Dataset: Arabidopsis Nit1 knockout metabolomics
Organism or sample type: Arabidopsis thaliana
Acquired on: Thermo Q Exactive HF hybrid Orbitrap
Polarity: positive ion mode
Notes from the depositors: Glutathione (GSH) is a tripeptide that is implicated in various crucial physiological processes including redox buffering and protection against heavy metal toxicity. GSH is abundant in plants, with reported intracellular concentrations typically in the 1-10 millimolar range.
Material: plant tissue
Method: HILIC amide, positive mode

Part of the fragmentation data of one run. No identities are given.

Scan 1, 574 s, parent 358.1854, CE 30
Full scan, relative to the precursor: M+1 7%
M/Z,Intensity
184.0736,100
175.1192,8

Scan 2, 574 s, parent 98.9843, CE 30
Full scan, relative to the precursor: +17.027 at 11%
M/Z,Intensity
98.9843,100
99.0555,2
99.0916,1

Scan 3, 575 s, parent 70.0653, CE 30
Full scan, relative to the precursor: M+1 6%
M/Z,Intensity
70.0653,100
68.0497,2

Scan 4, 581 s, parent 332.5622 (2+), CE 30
M/Z,Intensity
123.0554,100
136.0620,73
97.0286,13
428.0370,12
348.0708,7
232.0834,5

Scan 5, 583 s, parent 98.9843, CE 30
M/Z,Intensity
98.9843,100
99.0441,1
99.0555,1

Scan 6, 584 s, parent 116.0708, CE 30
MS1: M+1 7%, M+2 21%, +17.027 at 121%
M/Z,Intensity
70.0653,100
116.0707,25

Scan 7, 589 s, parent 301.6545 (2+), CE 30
M/Z,Intensity
140.0344,100
115.0504,70
87.0554,57
129.1387,57
374.2153,33
112.1123,30
488.2581,27
431.2368,27
227.1395,27
273.0909,18
114.0551,18
216.1223,17
244.6321,17
317.1938,16
152.0709,14
127.0502,13
158.0813,13
70.0654,12
187.6111,11
84.0809,11
292.6479,11
172.0714,9
273.1436,5
129.0656,5
218.2948,5
201.0860,5

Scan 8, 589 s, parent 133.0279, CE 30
M/Z,Intensity
70.0652,100
74.0237,60
87.0553,53
116.0706,37

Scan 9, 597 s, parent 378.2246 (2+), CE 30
M/Z,Intensity
378.2243,100
313.7029,27
70.0653,22
334.7081,10
369.2194,8
270.1871,7
203.1028,5
314.2035,4
369.7169,3
84.0445,3
102.0549,3
277.1773,3
490.3126,2
518.3106,2
325.7024,2
212.6550,2
339.6954,2
181.0977,2
263.1805,2
112.0868,2
304.6963,1
84.0809,1
407.2761,1
347.2234,1
335.2103,1
245.6603,1
609.3696,1
209.0927,1
305.1921,1
259.6579,1
190.1441,1
270.6874,1
285.2288,1
282.7028,1
116.0701,1

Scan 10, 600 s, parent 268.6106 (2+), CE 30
M/Z,Intensity
130.0500,100
84.0445,92
98.0966,68
407.1707,42
157.1450,42
201.1349,35
76.0394,27
70.0652,20
101.0711,19
114.1028,18
142.0323,17
245.0592,15
76.0217,13
142.0867,13
112.0872,12
250.0927,12
231.0946,12
260.0976,12
170.0272,12
263.1182,9
195.0842,9
268.6102,8
162.0222,8
179.0489,8
232.0821,7
175.1190,7
168.1135,7
233.0590,7
152.5755,6
78.0685,6
304.1438,6
204.0884,6
229.1292,6
291.0647,6
136.0616,5
60.0558,5

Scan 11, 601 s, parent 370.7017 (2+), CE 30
M/Z,Intensity
370.7014,100
254.1681,86
284.6946,71
286.2126,65
84.0809,49
220.6471,39
245.6549,22
129.1022,16
254.6698,16
397.2451,14
248.1393,13
285.1959,13
381.2135,8
293.6996,8
189.1595,7
440.2870,7
267.1763,7
283.1766,7
266.1500,7
276.1818,7
287.2162,7
231.6577,7
127.0865,6
221.1485,5
227.1386,5
70.0653,5
362.1894,5
130.0865,4
240.1338,4
110.0601,4

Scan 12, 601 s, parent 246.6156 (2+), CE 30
M/Z,Intensity
157.1449,100
84.0445,68
98.0966,68
130.0500,62
79.0761,30
114.1027,21
363.1813,21
76.0394,15
76.0216,14
179.0488,14
245.0595,11
162.0220,11
142.0323,9
233.0591,8
209.0993,8
189.0328,6
170.0273,6
72.0810,5
140.1187,5
70.0652,5
291.0651,5
243.1269,4
102.0552,4
219.1287,4

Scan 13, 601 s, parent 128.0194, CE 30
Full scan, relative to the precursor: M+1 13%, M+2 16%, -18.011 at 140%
M/Z,Intensity
82.0653,100
118.0353,29
110.0596,29
66.0556,24

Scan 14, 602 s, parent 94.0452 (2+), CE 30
M/Z,Intensity
71.0293,100
80.0344,26
71.5299,11
62.0240,6

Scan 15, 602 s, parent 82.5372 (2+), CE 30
M/Z,Intensity
71.0292,100
80.0345,23
71.5298,14
100.0244,10
62.0241,6

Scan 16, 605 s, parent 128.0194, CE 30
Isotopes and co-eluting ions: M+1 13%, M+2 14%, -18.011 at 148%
M/Z,Intensity
82.0653,100
78.8726,75
101.5468,74
95.5579,72
100.4669,72
112.6447,64
53.4381,64

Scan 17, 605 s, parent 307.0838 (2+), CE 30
M/Z,Intensity
130.0500,100
84.0445,95
231.0437,34
177.0330,27
355.0744,26
76.0394,25
235.0208,17
179.0486,16
243.0434,11
275.5675,10
257.0769,9
298.5701,7
131.0452,7
307.0832,6
211.0209,6
162.0219,6
140.0166,6
209.0052,5
409.0851,5
199.0714,4
267.0542,4

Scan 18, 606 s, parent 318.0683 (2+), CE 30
M/Z,Intensity
84.0445,100
130.0500,84
318.0683,67
286.5523,58
253.5470,37
76.0395,37
346.0559,31
257.0772,31
506.0866,26
380.0432,26
348.0713,26
181.0611,25
190.0978,22
280.5526,19
238.1189,17
328.0457,15
211.0716,15
309.5552,14
287.0523,13
362.0329,13
231.0419,13
296.0734,12
330.0615,10
289.5576,8
282.1092,8
314.0834,8
264.0421,8
102.0551,7
255.0361,7
156.0771,7
254.0478,7
142.0325,7
309.0614,7
300.1198,7
302.0665,6
74.0058,6

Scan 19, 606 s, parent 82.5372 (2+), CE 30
M/Z,Intensity
71.0293,100
80.0345,30
56.0499,15
71.5298,13
100.0244,12
55.0547,10
62.0240,5

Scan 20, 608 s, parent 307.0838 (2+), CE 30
M/Z,Intensity
130.0500,100
84.0445,92
231.0437,34
355.0745,27
177.0331,24
76.0394,23
179.0488,15
235.0209,15
243.0433,10
275.5673,9
257.0770,9
298.5701,7
131.0451,7
307.0833,6
409.0852,6
211.0209,6
162.0217,5
140.0166,5
209.0051,5
199.0711,4

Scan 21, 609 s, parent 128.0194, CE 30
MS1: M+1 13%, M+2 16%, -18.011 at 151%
M/Z,Intensity
82.0652,100
100.0758,23
86.0605,18
110.0601,15

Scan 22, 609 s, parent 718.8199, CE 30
M/Z,Intensity
710.3954,100
526.3074,71
659.3376,65
716.3194,63
710.9028,61
525.9669,60
529.2742,50
632.3521,45
588.2960,36

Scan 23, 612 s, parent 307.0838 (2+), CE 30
M/Z,Intensity
130.0500,100
84.0445,85
231.0436,31
355.0749,27
76.0394,25
177.0330,24
235.0212,16
179.0486,13
243.0442,10
257.0770,9
131.0446,9
275.5685,8
307.0840,7
211.0218,7
298.5698,7
409.0827,6
209.0052,6
162.0226,4
140.0166,4
199.0720,4
269.5679,4

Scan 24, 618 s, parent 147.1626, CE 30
M/Z,Intensity
72.0809,100
73.0842,98
113.1156,41
130.1425,26
76.0950,5
58.0656,5
112.1121,4

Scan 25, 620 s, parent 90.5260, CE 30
M/Z,Intensity
72.0811,100
56.9650,14
67.4880,10

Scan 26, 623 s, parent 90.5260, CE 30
M/Z,Intensity
72.0811,100
80.6511,11

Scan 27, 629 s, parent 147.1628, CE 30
M/Z,Intensity
72.0810,100
73.0843,82
113.1158,44
130.1422,20
76.0950,5
85.0843,5
58.0656,4

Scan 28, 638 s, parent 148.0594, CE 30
M/Z,Intensity
73.0840,100
84.0447,59
130.0509,29
63.0067,24

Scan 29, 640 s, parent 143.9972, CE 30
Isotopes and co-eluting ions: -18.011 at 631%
M/Z,Intensity
98.0603,100
92.2862,58
125.3441,53
60.9085,53
64.2769,51

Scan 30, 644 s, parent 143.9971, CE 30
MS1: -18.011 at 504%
M/Z,Intensity
98.0602,100
94.2200,26
66.6304,26
112.4284,25
96.6818,24
78.1727,24
66.3690,23

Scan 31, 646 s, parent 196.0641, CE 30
M/Z,Intensity
196.0644,100
81.0700,16
95.0857,14
84.0446,13

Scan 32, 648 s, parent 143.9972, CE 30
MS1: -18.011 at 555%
M/Z,Intensity
98.0602,100
120.0991,46
104.1297,42
102.0846,41

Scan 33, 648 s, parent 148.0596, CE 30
M/Z,Intensity
84.0447,100
148.0597,39
73.0845,31
82.0652,23
102.0553,21

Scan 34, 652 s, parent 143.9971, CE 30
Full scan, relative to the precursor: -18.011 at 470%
M/Z,Intensity
98.0601,100
84.0442,54
126.0558,52
102.1160,51

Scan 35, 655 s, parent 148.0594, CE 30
M/Z,Intensity
84.0446,100
73.0844,37
130.0494,19

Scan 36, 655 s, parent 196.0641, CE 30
M/Z,Intensity
196.0646,100
84.0447,20
95.0858,20
81.0699,14

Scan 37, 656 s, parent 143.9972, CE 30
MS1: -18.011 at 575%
M/Z,Intensity
98.0605,100
84.0447,63
71.8068,62
60.4889,51
89.7795,46
135.4753,41

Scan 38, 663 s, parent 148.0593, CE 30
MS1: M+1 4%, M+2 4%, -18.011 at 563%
M/Z,Intensity
84.0443,100
73.0844,92
55.0547,64
148.0598,63
89.0225,52
82.0650,50

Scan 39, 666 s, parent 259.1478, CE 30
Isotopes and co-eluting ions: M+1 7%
M/Z,Intensity
146.0605,100
75.1156,63
54.9688,61

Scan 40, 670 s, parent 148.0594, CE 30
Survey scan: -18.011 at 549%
M/Z,Intensity
84.0445,100
63.0065,41
148.0590,40
103.0376,35
98.0599,32
89.0215,30
82.0649,30
55.0545,29
73.0840,28
55.0117,27
